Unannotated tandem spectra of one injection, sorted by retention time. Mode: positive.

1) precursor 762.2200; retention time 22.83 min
data = {184.0736: 100, 638.5850: 99, 149.0451: 38, 283.0484: 37, 301.0592: 35, 281.0512: 30, 361.0273: 27, 343.0164: 26, 417.0357: 23, 282.0515: 20, 221.0846: 19, 299.0615: 18, 357.0694: 17, 341.0190: 15, 300.0620: 15, 225.0437: 14, 151.0421: 13, 146.9818: 13, 223.0808: 12, 419.0311: 12, 359.0294: 12, 360.0296: 11, 362.0283: 11, 302.0592: 11, 222.0852: 10, 355.0691: 10, 356.0723: 10, 418.0361: 10, 342.0181: 10, 147.0657: 9, 150.0442: 9, 185.0771: 8, 344.0189: 8, 416.0368: 8, 345.0138: 8, 284.0495: 7}

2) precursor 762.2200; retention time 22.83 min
data = {638.6426: 100, 507.1019: 44, 505.1296: 37, 283.1225: 34, 506.1313: 26, 281.1342: 22, 431.1016: 19, 282.0495: 16, 433.1789: 13, 184.1840: 11, 504.1963: 11, 432.0899: 10, 745.0516: 10, 284.0462: 9, 430.2595: 7, 300.9911: 7, 357.0494: 6, 429.2144: 6, 285.0900: 6, 503.1440: 6, 343.1237: 5, 417.0842: 5, 299.0048: 4, 300.0307: 4, 342.0359: 3, 358.0255: 3, 302.1472: 3, 639.4940: 3, 341.0806: 3, 356.1954: 3, 418.1295: 3, 221.0762: 2, 359.1819: 2, 355.0850: 2, 344.0659: 2, 743.9691: 2}

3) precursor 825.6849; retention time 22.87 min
data = {184.0942: 100, 766.6578: 36, 807.7228: 26, 765.6868: 16, 796.0626: 6, 796.7662: 4, 764.7234: 3, 642.6376: 2, 185.0742: 2}

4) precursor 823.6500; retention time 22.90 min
data = {764.5833: 100, 640.5917: 83, 184.0736: 78, 639.5886: 33, 823.6561: 32, 763.5818: 25, 185.0772: 9, 638.5835: 9, 146.9820: 8, 618.6063: 2, 762.5764: 2, 124.9994: 1}

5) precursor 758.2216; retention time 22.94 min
data = {184.0735: 100, 281.0513: 40, 299.0620: 27, 341.0185: 25, 149.0449: 25, 415.0372: 21, 359.0288: 19, 221.0845: 16, 355.0710: 14, 225.0432: 11, 344.9766: 7, 239.0949: 7, 147.0661: 7, 285.0105: 7, 326.9653: 4, 429.0883: 3, 207.0327: 3, 124.9998: 3, 475.0064: 3, 167.0554: 2, 266.9993: 2, 400.9822: 2, 207.1164: 1, 369.7640: 1, 270.7962: 1, 330.6708: 1, 519.8525: 1, 206.1494: 1, 131.1356: 1, 625.8644: 1}

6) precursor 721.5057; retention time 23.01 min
data = {703.6227: 100, 661.4813: 76, 704.5909: 36, 591.4241: 36, 495.4003: 35, 597.5569: 35, 663.4108: 33, 702.9141: 33, 694.6836: 27, 184.1702: 24, 465.4311: 23, 283.3068: 23, 685.3936: 20, 493.3952: 20, 633.3907: 19, 686.5665: 18, 647.3915: 17, 479.4962: 15, 533.2437: 15, 589.3046: 15, 511.4519: 14, 519.2032: 14, 645.4249: 14, 605.4301: 12, 461.4319: 12, 712.3008: 12, 665.6312: 11, 521.3843: 11, 537.6675: 11, 579.6223: 11, 675.8147: 11, 531.4778: 11, 678.6216: 11, 617.3743: 10, 520.4136: 10, 475.3395: 10}

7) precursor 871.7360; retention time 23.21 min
data = {688.6298: 100, 812.6583: 59, 813.7411: 36, 689.7264: 20, 853.9371: 11, 835.7457: 10, 633.4364: 10, 687.7433: 8, 836.8154: 6, 811.6654: 5, 855.7448: 3, 631.8073: 3, 713.0912: 3, 841.8353: 3, 597.3209: 2, 741.4990: 2, 555.8265: 2, 827.7685: 2, 612.9688: 2, 537.5663: 2, 573.5500: 2, 842.6589: 2, 702.7758: 2, 862.5339: 2, 800.4609: 2, 657.7299: 2, 837.9458: 1, 759.7588: 1, 780.3287: 1, 587.7600: 1, 539.3504: 1, 557.3386: 1, 432.2304: 1, 795.1464: 1, 623.4815: 1, 686.8691: 1}

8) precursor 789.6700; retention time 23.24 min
data = {184.0547: 100, 185.0304: 17, 770.6895: 16, 771.7010: 9, 186.0592: 3}

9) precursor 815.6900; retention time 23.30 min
data = {184.0279: 100, 185.0484: 30, 797.7208: 28, 186.0435: 11, 806.8177: 2, 604.7181: 1, 605.4915: 1, 815.6942: 1, 514.0634: 1, 787.8925: 1}

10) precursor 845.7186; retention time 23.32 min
data = {816.5893: 100, 827.7750: 91, 607.5135: 84, 662.6600: 44, 787.6379: 43, 184.0794: 32, 786.7686: 30, 683.6194: 23, 676.2645: 19, 809.8817: 18, 828.7961: 18, 836.7822: 13, 587.3554: 12, 810.7204: 12, 808.2217: 12, 715.5394: 12, 621.5085: 11, 789.0035: 10, 461.5078: 10, 774.2253: 10, 661.5074: 10, 677.5745: 9, 769.8822: 9, 802.8162: 9, 618.7541: 9, 817.3713: 9, 605.2815: 9, 635.5903: 9, 666.3259: 8, 758.1495: 8, 606.3634: 8, 705.7921: 8, 630.5216: 8, 825.4955: 7, 631.4630: 7, 563.4564: 7}

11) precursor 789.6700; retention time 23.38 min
data = {184.0658: 100, 185.0396: 22, 771.7530: 14, 186.0630: 6, 770.7243: 6}

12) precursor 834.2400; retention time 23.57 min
data = {355.0703: 100, 357.0679: 67, 221.0845: 48, 356.0709: 48, 281.0512: 36, 149.0449: 27, 299.0621: 27, 417.0356: 19, 415.0372: 16, 283.0484: 16, 341.0180: 16, 239.0950: 15, 282.0518: 14, 359.0285: 14, 225.0431: 13, 416.0373: 13, 223.0809: 11, 301.0593: 10, 222.0845: 10, 343.0149: 10, 300.0622: 10, 285.0096: 9, 431.0867: 8, 342.0180: 8, 361.0258: 8, 147.0658: 7, 429.0878: 7, 360.0298: 5, 184.0737: 5, 400.9834: 5, 402.9818: 5, 430.0895: 5, 295.1032: 4, 266.9984: 4, 207.0325: 4, 151.0416: 4}

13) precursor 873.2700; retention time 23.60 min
data = {813.5710: 100, 814.6001: 41, 689.6235: 32, 690.6288: 31, 854.6783: 18, 855.6876: 17, 837.7473: 7, 843.1863: 7, 759.6241: 7, 688.5941: 5, 555.5280: 4, 743.5552: 4, 856.5479: 4, 650.8708: 4, 750.1226: 4, 590.8061: 4, 525.3047: 4, 524.3739: 4, 829.7123: 4, 509.3647: 4, 641.5308: 4, 797.2389: 4, 591.4362: 3, 843.9876: 3, 715.2479: 3, 599.3289: 3, 807.8466: 3, 733.5923: 3, 784.7532: 3, 864.1633: 3, 669.6953: 3, 785.6314: 3, 787.7014: 3, 838.7208: 3, 826.8262: 3, 513.3476: 3}

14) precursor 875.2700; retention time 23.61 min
data = {815.6704: 100, 816.7716: 40, 184.1064: 18, 692.8127: 13, 857.9040: 10, 856.9481: 10, 691.8041: 8, 845.1293: 7, 839.6053: 7, 587.6787: 6, 551.5025: 6, 575.5872: 6, 825.9205: 5, 659.7663: 5, 830.8546: 5, 785.6753: 5, 795.7925: 5, 809.2667: 4, 770.1111: 4, 601.7507: 4, 578.6570: 3, 550.3790: 3, 763.7164: 3, 501.4428: 3, 831.8421: 3, 455.2617: 3, 735.6151: 3, 721.6453: 3, 843.2504: 3, 846.3098: 3, 271.2115: 3, 835.7576: 3, 209.0876: 3, 817.7468: 2, 533.3080: 2, 745.5270: 2}

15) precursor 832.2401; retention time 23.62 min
data = {355.0703: 100, 221.0845: 46, 281.0513: 41, 299.0619: 33, 149.0450: 28, 341.0180: 24, 415.0369: 23, 285.0097: 21, 359.0289: 18, 225.0432: 16, 239.0950: 14, 400.9855: 12, 266.9995: 8, 147.0656: 7, 344.9770: 7, 429.0890: 6, 326.9661: 5, 184.0735: 5, 207.0329: 5, 418.9954: 4, 167.0554: 4, 460.9537: 2, 295.1054: 2, 475.0055: 1, 209.0120: 1, 489.0587: 1}

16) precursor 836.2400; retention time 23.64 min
data = {652.6009: 100, 776.5937: 39, 653.6052: 25, 146.9818: 10, 777.5967: 9, 357.0678: 7, 221.0847: 5, 356.0705: 4, 149.0445: 4, 355.0689: 3, 184.0731: 3, 281.0514: 3, 223.0818: 3, 358.0699: 2, 283.0479: 2, 301.0576: 2, 417.0352: 2, 630.6116: 2, 299.0622: 2, 612.6074: 2, 361.0278: 2, 282.0511: 2, 239.0954: 2, 343.0102: 2, 359.0648: 2, 151.0420: 1, 222.0852: 1, 300.0610: 1, 225.0437: 1, 342.0225: 1, 344.0194: 1, 359.0307: 1, 285.0108: 1, 284.0470: 1}

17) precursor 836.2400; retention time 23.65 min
data = {776.6456: 100, 777.6485: 49, 357.0674: 11, 652.6255: 5, 355.0580: 4, 356.1250: 4, 358.0426: 3, 359.0488: 3, 819.0975: 2, 505.1010: 2, 283.1113: 2, 281.0172: 2, 507.0809: 2, 653.6771: 2, 431.1100: 1, 806.5384: 1}

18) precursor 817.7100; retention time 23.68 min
data = {184.0768: 100, 185.0724: 28, 799.8647: 17, 186.0827: 11, 761.7144: 6, 757.6725: 3, 799.1287: 3, 774.6984: 2, 758.6490: 2, 800.8572: 2, 788.7805: 2, 687.5560: 1, 729.8925: 1, 787.9992: 1, 693.8203: 1, 808.6095: 1, 686.5822: 1}

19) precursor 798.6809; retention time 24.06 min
data = {780.7580: 100, 618.6791: 17, 636.6465: 10, 739.6508: 3, 184.0740: 2, 738.6985: 2, 781.6184: 2, 497.3687: 2, 763.7340: 1}

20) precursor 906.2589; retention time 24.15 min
data = {355.0703: 100, 341.0181: 79, 221.0845: 69, 359.0287: 63, 281.0512: 50, 149.0450: 45, 184.0735: 41, 225.0432: 37, 299.0620: 35, 429.0886: 33, 285.0098: 27, 239.0950: 24, 415.0370: 21, 400.9850: 19, 266.9993: 12, 147.0657: 12, 207.0324: 11, 344.9768: 8, 418.9957: 6, 167.0555: 6, 475.0036: 6, 185.0773: 5, 295.1030: 5, 326.9660: 5, 489.0559: 3, 324.9864: 3, 209.0122: 3, 534.9702: 2, 124.9999: 2, 460.9528: 1, 223.0645: 1, 339.0382: 1, 283.0284: 1, 342.9981: 1}

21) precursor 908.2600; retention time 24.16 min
data = {355.0701: 100, 221.0844: 96, 341.0176: 73, 149.0449: 70, 359.0285: 67, 281.0511: 54, 357.0675: 54, 225.0431: 49, 356.0706: 48, 299.0618: 40, 343.0155: 39, 361.0266: 35, 285.0095: 31, 342.0182: 31, 239.0947: 31, 429.0883: 28, 360.0290: 28, 431.0866: 22, 222.0847: 21, 223.0812: 19, 283.0485: 18, 282.0520: 18, 415.0364: 17, 430.0894: 16, 147.0656: 16, 400.9847: 16, 207.0323: 14, 301.0595: 14, 300.0618: 14, 266.9989: 14, 402.9832: 12, 417.0356: 11, 226.0430: 11, 287.0066: 11, 416.0367: 10, 286.0097: 10}

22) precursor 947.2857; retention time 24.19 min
data = {930.0397: 100, 911.8727: 66, 864.8810: 63, 929.2285: 54, 885.9284: 47, 886.9942: 37, 900.8904: 36, 919.5274: 35, 575.6550: 34, 838.0099: 34, 858.7151: 33, 928.4437: 31, 747.6212: 29, 574.5843: 27, 645.7241: 27, 708.5975: 26, 873.8228: 26, 888.9623: 25, 615.9041: 24, 897.7209: 23, 843.2617: 23, 938.4417: 22, 887.8519: 22, 790.8995: 21, 505.7463: 21, 654.6769: 21, 917.3598: 20, 861.3828: 19, 764.8657: 18, 447.2650: 18, 465.3104: 17, 853.7523: 17, 633.5768: 17, 573.3437: 16, 810.8041: 16, 552.2764: 15}

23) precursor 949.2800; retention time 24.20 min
data = {863.8604: 100, 931.8408: 90, 864.8872: 66, 837.7798: 66, 890.7877: 59, 838.8480: 43, 819.0699: 41, 888.6845: 39, 930.8461: 30, 889.7266: 30, 874.5806: 30, 670.4829: 28, 885.6925: 26, 717.7351: 26, 662.7764: 26, 555.5641: 24, 918.9665: 23, 932.8294: 22, 904.6535: 21, 693.2487: 21, 849.7781: 20, 861.6898: 20, 575.7156: 19, 505.4807: 19, 866.7305: 18, 872.9008: 17, 892.0235: 17, 912.8243: 17, 765.9022: 17, 768.9512: 16, 825.6569: 16, 635.4667: 16, 655.3704: 16, 846.7944: 16, 591.6228: 15, 730.6862: 15}

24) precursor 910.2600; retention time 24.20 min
data = {221.0843: 100, 357.0677: 95, 149.0447: 83, 343.0154: 76, 355.0696: 73, 361.0262: 67, 356.0711: 60, 223.0806: 56, 341.0174: 55, 225.0430: 53, 281.0510: 50, 342.0178: 49, 359.0305: 48, 283.0482: 39, 358.0683: 38, 360.0294: 38, 222.0851: 34, 282.0506: 31, 301.0588: 31, 431.0841: 31, 239.0949: 31, 285.0102: 30, 299.0614: 30, 184.0730: 27, 300.0631: 26, 417.0347: 24, 227.0393: 24, 344.0161: 23, 362.0259: 22, 287.0064: 21, 430.0904: 21, 151.0412: 19, 147.0658: 18, 241.0924: 17, 226.0429: 17, 402.9802: 16}

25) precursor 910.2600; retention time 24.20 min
data = {431.0573: 100, 432.0661: 50, 430.0777: 48, 433.0783: 47, 357.0365: 42, 429.0955: 38, 355.1559: 31, 893.0490: 29, 356.0743: 25, 358.0585: 17, 359.0770: 16, 891.7261: 15, 343.0812: 14, 342.0185: 11, 281.1248: 9, 505.1714: 9, 283.0454: 8, 341.0729: 8, 635.4126: 7, 282.1278: 7, 874.6615: 7, 344.1257: 6, 633.4088: 6, 871.6249: 6, 345.0755: 5, 873.6352: 5, 266.9965: 5, 268.9255: 5, 507.1831: 4, 653.3428: 4, 872.9928: 4, 285.0130: 3, 297.1260: 3, 267.9620: 3, 825.9258: 3, 270.9510: 3}

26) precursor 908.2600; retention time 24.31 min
data = {184.0733: 100, 221.0844: 50, 355.0701: 49, 633.3888: 49, 341.0183: 38, 359.0284: 34, 149.0449: 33, 357.0675: 27, 281.0511: 27, 225.0429: 21, 239.0950: 19, 343.0157: 19, 360.0261: 17, 275.9697: 17, 356.0726: 16, 342.0168: 16, 185.0755: 16, 634.3917: 15, 361.0247: 14, 299.0631: 14, 830.5125: 13, 429.0899: 13, 285.0093: 13, 889.5864: 12, 222.0851: 11, 871.6208: 10, 890.5914: 9, 831.5245: 8, 301.0581: 8, 283.0479: 8, 283.2629: 8, 223.0831: 8, 147.0663: 8, 282.0528: 7, 186.0781: 7, 400.9787: 7}

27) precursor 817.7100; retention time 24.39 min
data = {184.1106: 100, 799.7582: 32, 185.1296: 26, 186.1574: 8}

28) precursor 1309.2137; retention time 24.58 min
data = {1277.1331: 100, 1293.1893: 39, 1189.1676: 32, 1292.3134: 14, 1188.4401: 10, 1275.8250: 6, 1101.2515: 6, 1115.2269: 4, 1100.5496: 3, 1203.1835: 2, 1225.1802: 2, 1274.4330: 2, 1250.0228: 2, 1114.5304: 2, 851.9017: 1, 1113.2869: 1, 1294.0383: 1, 837.8287: 1, 1278.2441: 1, 1252.2767: 1, 994.4765: 1}

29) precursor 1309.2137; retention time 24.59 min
data = {1276.3337: 100, 1292.1702: 55, 1188.3352: 44, 1275.3298: 16, 1290.9977: 10, 1187.4546: 8, 1114.3127: 7, 1277.1962: 4, 1202.0583: 4, 1100.0790: 3, 1113.4706: 3, 1251.2001: 3, 1099.1785: 2, 929.1119: 2, 1150.3905: 2, 1221.2839: 2, 1264.9719: 2, 1224.0234: 2, 1249.2683: 2, 1189.1125: 2, 1203.3303: 1, 1025.1907: 1, 1278.1520: 1, 1245.6898: 1, 644.7349: 1, 792.9493: 1, 1293.6284: 1}

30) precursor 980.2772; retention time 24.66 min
data = {281.0510: 100, 221.0844: 93, 341.0177: 91, 355.0701: 89, 299.0617: 77, 359.0286: 69, 149.0449: 67, 225.0430: 47, 415.0367: 44, 285.0094: 29, 239.0950: 27, 429.0880: 26, 400.9848: 18, 344.9767: 18, 147.0657: 18, 207.0325: 17, 266.9993: 14, 326.9662: 12, 167.0554: 9, 475.0046: 9, 295.1040: 6, 418.9974: 6, 324.9863: 4, 227.0233: 3, 489.0526: 3, 209.0121: 3, 223.0630: 2, 460.9500: 2, 503.1019: 2, 925.9312: 2, 752.4510: 2, 655.1071: 2, 150.9423: 2, 266.3036: 2, 276.1729: 2, 302.2725: 2}

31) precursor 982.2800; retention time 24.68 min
data = {281.0510: 100, 221.0846: 97, 149.0449: 82, 355.0701: 72, 341.0176: 72, 299.0618: 69, 225.0432: 54, 359.0284: 53, 239.0946: 34, 356.0721: 32, 343.0170: 31, 415.0362: 31, 285.0092: 30, 342.0169: 30, 357.0688: 30, 283.0486: 29, 417.0358: 26, 282.0508: 25, 147.0658: 23, 361.0257: 22, 360.0302: 22, 301.0592: 21, 416.0341: 18, 222.0853: 17, 207.0325: 16, 429.0913: 16, 300.0608: 15, 266.9969: 15, 151.0415: 14, 223.0794: 14, 241.0936: 13, 167.0555: 11, 400.9810: 10, 326.9646: 10, 431.0862: 10, 401.9859: 9}

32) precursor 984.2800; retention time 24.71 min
data = {431.0830: 100, 505.0706: 100, 429.0522: 60, 281.0416: 56, 430.0645: 55, 432.1072: 50, 433.1749: 48, 283.0110: 42, 507.1003: 41, 355.1232: 39, 967.2507: 38, 506.0729: 36, 504.1231: 35, 357.0731: 35, 503.1589: 33, 282.0093: 30, 356.0544: 26, 341.0070: 23, 342.0634: 19, 342.9818: 19, 358.0755: 17, 299.1093: 16, 284.0734: 15, 359.0488: 14, 284.9961: 14, 300.3237: 14, 344.0745: 12, 966.1228: 10, 417.1137: 9, 301.1406: 8, 265.0704: 7, 416.1971: 7, 223.0894: 7, 251.0201: 6, 269.0097: 6, 297.0916: 5}

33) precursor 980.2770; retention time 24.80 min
data = {281.0512: 100, 221.0845: 95, 341.0179: 94, 355.0704: 85, 149.0449: 71, 299.0619: 70, 359.0286: 65, 225.0433: 48, 415.0368: 45, 239.0950: 30, 285.0095: 29, 429.0889: 26, 147.0655: 20, 344.9771: 18, 400.9850: 15, 267.0005: 12, 207.0325: 9, 326.9644: 7, 167.0561: 7, 295.1084: 6, 493.1414: 4, 574.5020: 4, 931.8000: 4, 864.4786: 4, 643.2255: 4, 683.1698: 4, 767.2004: 4, 942.0993: 4, 416.8462: 4, 824.8370: 4, 418.9702: 3, 112.1129: 3, 523.1793: 3, 857.3686: 3}

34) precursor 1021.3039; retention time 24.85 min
data = {1003.9891: 100, 663.6879: 99, 1003.0275: 95, 961.8624: 65, 960.9359: 34, 985.7351: 32, 891.7806: 26, 716.6239: 26, 962.8022: 25, 719.8178: 25, 936.6528: 23, 963.8159: 22, 948.9822: 17, 1004.9149: 15, 904.1930: 13, 922.2054: 13, 976.2113: 13, 991.3398: 13, 935.7181: 12, 672.8193: 12, 838.8694: 12, 687.7852: 12, 821.5867: 12, 933.8823: 12, 905.4912: 11, 839.8970: 11, 945.8232: 11, 900.8508: 10, 851.9306: 10, 819.9970: 10, 849.7111: 10, 590.5100: 9, 977.6419: 9, 535.4336: 9, 865.6799: 9, 903.0930: 9}

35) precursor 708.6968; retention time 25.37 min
data = {650.7050: 100, 690.6660: 80, 663.6085: 52, 632.7742: 35, 691.6161: 35, 673.5284: 18, 662.9604: 12, 411.3005: 12, 523.3836: 10, 648.4326: 9, 649.5528: 8, 522.2670: 7, 607.1055: 7, 339.2972: 6, 577.5819: 6, 409.3953: 6, 464.2858: 6, 309.3308: 6, 452.4301: 6, 423.3237: 5, 665.0522: 5, 437.4254: 5, 430.8114: 5, 700.1096: 5, 624.3202: 4, 646.6710: 4, 465.4935: 4, 652.4720: 4, 579.3497: 4, 493.2924: 4, 539.5653: 4, 463.3687: 4, 435.6669: 4, 378.9895: 4, 622.5390: 4, 608.2752: 4}

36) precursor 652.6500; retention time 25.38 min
data = {634.6504: 100, 311.2943: 73, 297.2788: 61, 298.3099: 23, 133.0862: 16, 280.3001: 11, 354.3746: 10, 283.2600: 9, 309.2791: 8, 284.2955: 7, 286.2711: 6, 325.3115: 5, 386.1796: 5, 544.6432: 5, 648.6532: 5, 648.6824: 5, 459.4075: 5, 358.6874: 5, 232.9400: 5, 448.9530: 5, 367.3520: 5, 143.9108: 5, 253.1629: 5, 96.8992: 4}

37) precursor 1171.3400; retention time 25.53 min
data = {1153.0325: 100, 1093.3324: 40, 983.5134: 39, 1128.0834: 32, 821.5069: 29, 1081.9270: 26, 764.3491: 26, 889.7791: 25, 1143.5695: 22, 1112.0925: 22, 1053.6747: 21, 1137.7679: 17, 842.8298: 16, 1151.4398: 15, 1108.5146: 14, 1133.4125: 14, 591.5129: 14, 1127.2808: 13, 518.7409: 13, 297.1737: 11, 409.2459: 10, 1117.8657: 9, 1136.2635: 8, 1154.2206: 7, 886.7015: 6, 709.3445: 4}

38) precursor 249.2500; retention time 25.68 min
data = {132.1363: 100, 118.1267: 29, 231.1760: 12, 189.1633: 2, 191.1341: 2, 207.1566: 2, 221.2242: 2, 213.2214: 1, 193.1302: 1, 187.1560: 1}

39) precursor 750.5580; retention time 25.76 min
data = {453.3740: 100, 575.5165: 47, 451.3727: 38, 477.3798: 36, 561.4761: 33, 491.3738: 32, 479.4254: 32, 733.6491: 29, 549.5203: 18, 507.4124: 17, 732.6996: 16, 465.4005: 14, 505.4333: 14, 493.3849: 12, 547.5016: 12, 533.5023: 11, 589.4650: 10, 690.5232: 7, 519.4647: 7, 535.4232: 6, 731.7374: 6, 603.6342: 5, 263.2982: 5, 626.5928: 5, 715.7402: 4, 521.4438: 3, 463.4256: 3, 563.5526: 3, 467.4213: 3, 432.3814: 3, 692.5439: 3, 689.5590: 2, 714.8809: 2, 245.2352: 2, 494.4217: 2, 574.8970: 2}

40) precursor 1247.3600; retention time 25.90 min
data = {1229.2290: 100, 1187.4436: 86, 637.7513: 76, 1184.0170: 74, 528.2538: 67, 947.5787: 64, 961.9645: 62, 1186.2941: 55, 1194.2175: 52, 703.1689: 50, 901.1998: 49, 912.7107: 47, 671.7327: 42, 1230.1102: 41, 1220.1321: 39, 1165.8834: 38, 819.8216: 36, 933.8782: 36, 958.6161: 36, 1211.4675: 35, 979.9764: 34, 1203.1498: 31, 801.6174: 31, 875.9212: 31, 745.4434: 31, 922.9613: 31, 921.7792: 30, 1033.8661: 27, 1019.8070: 27, 1089.9677: 26, 366.2821: 26, 1103.1030: 26, 884.5167: 22, 363.4211: 21, 493.4418: 20, 1135.3794: 20}

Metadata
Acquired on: LTQ Velos ETD
This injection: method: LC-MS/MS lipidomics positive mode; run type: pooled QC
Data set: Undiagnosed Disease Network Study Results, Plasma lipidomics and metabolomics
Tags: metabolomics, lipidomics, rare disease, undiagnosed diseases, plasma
